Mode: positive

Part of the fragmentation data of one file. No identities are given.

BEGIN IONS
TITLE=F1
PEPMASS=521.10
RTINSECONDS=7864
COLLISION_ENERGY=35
504.08 100
505.10 62
298.97 59
299.78 56
281.08 37
300.79 32
282.16 31
298.37 26
283.04 22
502.79 9
417.19 4
END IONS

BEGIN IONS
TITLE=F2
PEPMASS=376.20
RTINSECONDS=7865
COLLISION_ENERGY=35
331.92 100
352.55 81
358.03 63
347.74 54
333.87 52
316.06 48
303.92 45
334.82 42
288.04 35
247.90 33
332.96 25
304.91 24
318.30 23
302.04 23
319.17 20
364.14 17
245.98 16
329.85 16
END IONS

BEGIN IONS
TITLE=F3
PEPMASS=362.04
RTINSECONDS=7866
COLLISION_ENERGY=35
317.93 100
343.93 62
288.04 52
361.91 48
319.87 46
290.03 44
338.67 42
303.80 38
333.94 36
320.87 35
302.05 27
316.87 26
318.77 25
246.08 24
245.13 22
335.67 15
289.13 15
292.02 14
END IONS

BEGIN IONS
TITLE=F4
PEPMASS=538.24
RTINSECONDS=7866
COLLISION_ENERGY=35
520.96 100
519.91 81
298.88 47
300.82 40
299.79 39
281.10 34
283.13 24
282.11 24
417.06 9
416.21 6
298.13 6
END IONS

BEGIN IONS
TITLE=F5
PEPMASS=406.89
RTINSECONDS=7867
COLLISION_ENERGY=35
317.92 100
346.01 88
316.88 74
335.44 58
406.87 48
388.08 43
348.14 37
361.91 34
389.06 31
347.00 29
382.14 28
364.05 25
363.04 23
330.01 22
383.86 20
316.03 20
397.37 20
380.76 19
END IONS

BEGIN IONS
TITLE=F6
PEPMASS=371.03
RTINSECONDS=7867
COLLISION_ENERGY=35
355.09 100
370.94 23
352.83 16
347.86 12
310.19 7
328.81 6
311.23 5
329.97 4
299.01 4
326.90 4
365.83 4
END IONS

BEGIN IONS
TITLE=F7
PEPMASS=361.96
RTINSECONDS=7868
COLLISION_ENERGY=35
317.91 100
344.05 79
304.21 70
319.89 62
289.88 57
318.88 55
361.84 50
302.03 49
333.83 48
317.18 46
287.86 44
246.04 39
338.89 39
335.73 37
301.06 34
338.23 34
244.94 33
352.59 33
END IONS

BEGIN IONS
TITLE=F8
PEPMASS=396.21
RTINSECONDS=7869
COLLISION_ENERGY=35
321.91 100
339.83 91
277.96 63
355.00 28
377.93 14
372.77 14
351.88 11
335.95 10
148.87 9
352.79 8
320.01 6
353.94 6
372.02 5
380.74 5
306.21 5
370.92 4
379.24 4
283.78 4
END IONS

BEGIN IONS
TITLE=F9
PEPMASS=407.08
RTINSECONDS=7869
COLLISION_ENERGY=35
317.97 100
406.79 46
335.72 36
316.93 31
363.02 29
383.63 26
346.02 25
365.95 25
389.07 24
334.84 24
362.10 17
348.19 16
332.89 14
378.58 13
347.05 12
379.66 12
388.34 10
380.76 9
END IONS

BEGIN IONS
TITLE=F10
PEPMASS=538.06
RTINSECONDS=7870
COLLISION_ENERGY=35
520.10 100
520.96 45
298.77 43
299.87 40
281.09 29
282.03 28
300.71 18
283.08 14
519.45 14
298.12 6
416.15 5
417.19 4
END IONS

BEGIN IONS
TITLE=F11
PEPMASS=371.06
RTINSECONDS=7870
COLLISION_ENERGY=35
355.09 100
370.71 25
347.59 19
352.95 7
329.92 6
259.12 6
311.27 5
END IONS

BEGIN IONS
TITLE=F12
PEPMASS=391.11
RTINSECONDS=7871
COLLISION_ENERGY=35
148.97 100
390.83 55
279.05 34
367.81 28
166.92 22
372.89 22
347.20 16
349.94 15
317.04 12
348.06 12
362.72 12
318.05 11
262.96 10
319.00 8
260.52 8
330.02 8
262.04 8
371.98 8
END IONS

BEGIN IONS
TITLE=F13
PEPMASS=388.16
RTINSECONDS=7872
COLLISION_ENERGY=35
364.70 100
315.82 49
369.85 49
328.22 48
388.01 41
346.00 41
346.91 40
371.25 39
343.90 31
272.14 22
316.90 17
260.10 17
364.09 16
295.89 15
313.62 14
385.48 14
300.10 13
332.43 13
END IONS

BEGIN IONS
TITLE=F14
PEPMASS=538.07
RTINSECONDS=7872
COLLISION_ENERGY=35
519.92 100
521.00 43
298.75 41
299.77 37
281.05 26
282.07 23
300.87 18
282.97 13
416.09 6
END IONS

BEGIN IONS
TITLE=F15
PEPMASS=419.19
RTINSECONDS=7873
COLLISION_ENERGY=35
395.66 100
418.91 50
328.97 48
378.05 47
347.35 43
359.10 35
329.92 33
375.69 30
362.76 26
401.31 25
373.86 25
400.50 24
390.88 20
275.00 20
302.57 18
348.26 18
374.88 17
346.24 16
END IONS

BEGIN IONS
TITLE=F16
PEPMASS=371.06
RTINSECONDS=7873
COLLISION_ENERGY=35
355.09 100
370.92 17
347.81 17
353.04 11
329.75 7
347.03 5
328.03 5
296.88 4
END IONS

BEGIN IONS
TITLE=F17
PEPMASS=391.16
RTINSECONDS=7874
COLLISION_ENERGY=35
148.86 100
278.87 37
390.79 23
166.91 23
367.93 14
346.97 11
349.96 10
373.00 9
318.09 7
263.15 7
318.92 6
348.86 6
367.32 6
362.79 6
260.35 6
347.98 5
316.92 5
319.82 5
END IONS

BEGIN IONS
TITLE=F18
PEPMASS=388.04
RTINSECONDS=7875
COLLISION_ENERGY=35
364.75 100
370.07 61
387.93 54
316.01 47
328.02 43
345.98 36
346.83 35
343.97 30
315.26 30
343.02 24
370.90 23
259.01 22
364.14 22
271.99 20
298.00 19
313.96 19
300.26 18
317.33 17
END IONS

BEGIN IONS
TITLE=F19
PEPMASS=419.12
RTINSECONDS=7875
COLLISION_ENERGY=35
418.74 100
329.96 81
400.84 77
395.68 75
375.71 69
377.85 63
328.94 34
374.69 33
376.35 29
358.10 27
390.81 25
274.97 24
347.21 22
302.12 19
412.86 19
416.43 17
377.01 17
251.75 16
END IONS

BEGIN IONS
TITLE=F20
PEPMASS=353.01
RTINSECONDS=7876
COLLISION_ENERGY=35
282.15 100
329.81 54
352.82 36
334.82 24
328.68 22
311.94 19
283.20 18
310.90 16
309.04 14
280.84 13
275.04 13
263.01 11
326.76 9
324.85 9
277.15 9
278.91 9
310.09 8
340.90 8
END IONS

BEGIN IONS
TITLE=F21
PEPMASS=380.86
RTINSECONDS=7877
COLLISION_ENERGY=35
380.83 100
291.03 92
352.75 78
362.24 69
363.10 61
339.15 45
306.67 39
324.85 39
339.90 37
357.77 35
323.93 32
336.84 30
356.61 28
321.08 27
335.94 26
246.94 26
365.96 25
262.69 23
END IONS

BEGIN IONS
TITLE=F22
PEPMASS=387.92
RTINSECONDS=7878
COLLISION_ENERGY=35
364.83 100
316.09 90
346.92 63
387.91 50
369.22 49
258.86 48
346.09 45
314.67 44
370.10 41
344.21 40
328.03 34
268.92 25
271.08 25
327.19 25
343.60 24
361.78 23
342.53 22
272.06 22
END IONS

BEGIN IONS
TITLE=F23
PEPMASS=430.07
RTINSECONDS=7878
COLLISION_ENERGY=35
358.71 100
359.79 51
341.08 47
406.75 30
342.12 28
357.85 14
339.83 12
429.86 11
356.78 11
389.04 10
320.04 10
311.18 9
310.03 8
412.13 7
342.87 7
411.32 7
369.82 7
267.90 6
END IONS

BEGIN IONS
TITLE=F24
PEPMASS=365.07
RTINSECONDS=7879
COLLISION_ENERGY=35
364.82 100
347.00 84
320.49 74
341.66 70
336.88 63
306.15 60
307.07 54
321.14 37
321.95 34
212.98 32
245.00 32
288.55 32
292.70 30
323.93 30
322.90 29
274.84 28
290.82 18
185.09 18
END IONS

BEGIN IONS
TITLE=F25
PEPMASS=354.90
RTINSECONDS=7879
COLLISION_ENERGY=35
284.90 100
267.01 24
354.95 15
310.80 13
331.75 10
337.10 8
339.06 7
268.95 7
344.73 6
326.81 5
312.83 5
328.28 5
313.79 4
END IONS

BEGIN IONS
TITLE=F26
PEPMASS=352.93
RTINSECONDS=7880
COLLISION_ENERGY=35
282.13 100
329.89 63
335.14 40
352.84 39
311.00 33
334.04 31
311.94 24
283.06 20
308.86 18
294.16 18
340.78 16
328.74 16
292.99 15
325.01 14
308.00 11
326.62 10
247.40 10
292.13 10
END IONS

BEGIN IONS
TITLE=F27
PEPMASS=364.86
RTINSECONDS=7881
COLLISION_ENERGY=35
320.02 100
306.12 70
365.01 48
321.01 42
304.07 30
346.13 29
307.21 26
341.78 23
290.92 22
347.09 20
212.92 20
244.98 20
288.19 19
337.14 18
247.94 18
322.87 17
292.82 17
289.01 16
END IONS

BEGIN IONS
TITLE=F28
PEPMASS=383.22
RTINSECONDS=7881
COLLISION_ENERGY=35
342.04 100
359.96 84
359.32 64
365.04 44
371.57 36
327.15 34
340.81 34
340.09 32
296.03 24
293.14 22
357.77 20
318.99 20
367.94 18
355.06 17
362.04 17
338.95 16
366.06 15
380.34 14
END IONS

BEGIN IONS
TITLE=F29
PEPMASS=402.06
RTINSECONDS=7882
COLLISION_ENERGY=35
378.86 100
383.83 74
330.08 70
361.10 66
342.11 51
402.10 46
378.18 44
285.64 36
357.89 29
359.96 26
373.85 26
344.03 22
329.19 21
387.06 20
274.14 18
341.34 17
272.94 17
255.46 16
END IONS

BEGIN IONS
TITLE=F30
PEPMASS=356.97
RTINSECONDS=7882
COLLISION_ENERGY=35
285.98 100
338.14 83
287.03 81
285.13 74
339.16 60
268.03 44
347.34 39
312.80 36
269.13 21
266.85 21
340.07 21
283.26 20
315.07 19
316.11 18
330.57 17
301.02 15
297.04 14
333.96 14
END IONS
